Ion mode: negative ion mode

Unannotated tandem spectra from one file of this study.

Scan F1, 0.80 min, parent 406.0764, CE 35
m/e RelativeIntensity
308.057 100
309.006 3
309.095 3

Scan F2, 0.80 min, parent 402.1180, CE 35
m/e RelativeIntensity
142.051 74
202.072 49
238.910 12
267.072 32
282.070 16
283.055 14
283.091 18
300.930 11
303.943 11
304.012 14
326.772 12
328.770 14
344.830 33
356.833 20
357.856 19
366.140 14
366.759 30
366.874 11
366.992 56
383.860 14
384.020 49
384.054 16
384.739 55
384.802 100
384.822 13
384.848 11
384.967 16
385.002 41

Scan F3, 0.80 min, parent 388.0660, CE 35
m/e RelativeIntensity
290.072 100
291.010 11

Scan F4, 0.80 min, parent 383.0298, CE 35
m/e RelativeIntensity
221.067 3
241.976 5
243.062 2
246.005 3
262.038 3
263.070 6
267.109 9
285.052 100
285.831 2
286.055 9
294.107 11
308.801 5
322.848 6
363.845 3
364.753 2
365.019 7
365.780 7
365.862 2
365.937 10
366.076 2

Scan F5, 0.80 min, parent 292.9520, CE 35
m/e RelativeIntensity
176.953 13
194.965 100

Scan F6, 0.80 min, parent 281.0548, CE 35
m/e RelativeIntensity
74.007 3
86.024 5
116.017 27
120.012 23
124.007 8
128.035 18
131.035 10
149.935 6
151.984 58
159.029 3
161.011 4
161.045 5
162.023 57
193.995 11
209.054 5
234.074 8
235.033 3
235.068 4
237.049 8
237.085 3
237.915 11
245.078 100
246.081 8
263.077 7
264.060 18
264.095 4
265.044 5
265.080 3

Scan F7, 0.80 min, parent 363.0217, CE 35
m/e RelativeIntensity
153.030 4
243.062 100
244.066 8
345.914 4

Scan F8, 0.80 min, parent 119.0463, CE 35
m/e RelativeIntensity
59.019 100
73.036 14
83.022 11
101.034 52

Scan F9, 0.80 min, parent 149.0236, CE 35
m/e RelativeIntensity
59.020 75
73.000 5
75.016 5
87.017 100
103.014 35
105.030 3
115.015 5
131.011 13
131.048 6

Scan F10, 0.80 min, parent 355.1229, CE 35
m/e RelativeIntensity
113.036 12
131.048 2
175.042 8
193.054 100
194.058 5
235.069 12
265.083 7
277.084 8
295.096 24
296.100 2
337.110 95
338.114 13

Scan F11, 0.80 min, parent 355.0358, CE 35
m/e RelativeIntensity
241.976 100
242.980 7

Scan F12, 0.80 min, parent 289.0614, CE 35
m/e RelativeIntensity
191.075 100
192.079 7
203.058 2
255.087 2
272.116 13

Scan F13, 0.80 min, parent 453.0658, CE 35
m/e RelativeIntensity
338.051 2
355.088 100
356.091 11

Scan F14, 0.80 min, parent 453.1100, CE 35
m/e RelativeIntensity
355.123 100
356.127 11
436.050 2

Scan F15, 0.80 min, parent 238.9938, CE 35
m/e RelativeIntensity
96.922 2
96.960 8
119.035 100
120.012 12
120.038 3
120.996 16
124.007 6
152.968 7
168.077 3
179.056 3
220.983 7

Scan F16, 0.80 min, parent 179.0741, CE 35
m/e RelativeIntensity
59.020 9
71.021 5
71.058 2
73.037 14
75.017 31
81.043 7
87.018 5
89.034 4
99.019 13
99.055 4
101.035 2
113.036 3
125.037 11
131.048 4
134.075 27
135.078 3
143.049 34
160.946 5
161.025 4
161.061 100

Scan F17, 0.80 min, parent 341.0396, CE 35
m/e RelativeIntensity
209.938 4
243.062 100
244.066 8
253.929 2
322.847 2

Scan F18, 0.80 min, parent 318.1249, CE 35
m/e RelativeIntensity
282.100 4
283.084 9
300.112 100
300.895 16
301.116 9

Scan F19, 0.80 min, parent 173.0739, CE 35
m/e RelativeIntensity
154.987 100
155.941 2

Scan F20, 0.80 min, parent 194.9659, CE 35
m/e RelativeIntensity
176.901 100

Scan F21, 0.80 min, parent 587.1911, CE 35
m/e RelativeIntensity
254.105 4
272.117 12
296.069 2
304.092 32
305.096 3
306.108 5
338.083 3
376.120 5
404.154 6
407.111 4
416.172 5
422.166 7
425.123 100
426.126 12
434.185 9
448.147 3
466.159 31
467.137 4
467.164 3
468.176 3
488.831 8
497.150 18
498.153 3
500.150 4
525.184 3
543.196 3
569.178 5

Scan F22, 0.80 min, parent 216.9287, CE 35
m/e RelativeIntensity
198.897 100

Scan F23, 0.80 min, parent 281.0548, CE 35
m/e RelativeIntensity
116.017 14
120.012 13
124.007 9
128.035 10
129.067 7
149.935 37
151.984 32
161.011 7
162.023 30
168.077 32
176.978 7
194.988 12
206.941 30
212.839 13
222.088 6
234.868 7
235.033 15
236.921 10
237.049 37
237.122 58
237.915 35
239.101 23
240.970 19
245.078 100
246.081 9
256.911 8
263.100 30
264.060 18

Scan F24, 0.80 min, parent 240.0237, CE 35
m/e RelativeIntensity
74.998 7
119.046 2
120.024 60
121.008 100
122.011 3
124.019 34
151.999 3
152.983 42

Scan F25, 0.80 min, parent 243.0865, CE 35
m/e RelativeIntensity
96.019 3
113.047 10
128.048 100
129.052 5
182.064 5
199.092 4
224.871 2
225.074 4
225.875 8
226.058 6

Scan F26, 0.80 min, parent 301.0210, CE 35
m/e RelativeIntensity
198.991 5
210.989 2
243.062 100
244.065 7

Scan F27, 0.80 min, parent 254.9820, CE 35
m/e RelativeIntensity
71.013 15
85.028 14
96.960 41
111.007 52
112.986 40
115.001 14
119.038 54
124.005 16
129.017 33
135.027 41
145.011 13
176.024 100
180.024 15
181.057 23
184.973 13
195.046 39
195.058 21
196.023 17
197.063 50
197.074 25
211.028 17
212.135 14
213.119 20
218.061 57
218.075 32
224.014 15
236.061 31
236.077 18

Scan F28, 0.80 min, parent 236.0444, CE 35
m/e RelativeIntensity
115.013 37
120.022 10
149.004 8
174.038 6
193.052 3
218.032 100
219.036 6

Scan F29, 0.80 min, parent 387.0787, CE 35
m/e RelativeIntensity
172.061 17
193.035 100
194.038 6
206.967 3
222.044 2
234.061 7
239.016 2
255.890 3
267.072 13
268.049 8
289.942 4
290.070 3
299.879 10

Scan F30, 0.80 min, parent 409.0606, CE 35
m/e RelativeIntensity
193.035 8
215.017 3
228.996 20
319.028 100
320.031 8
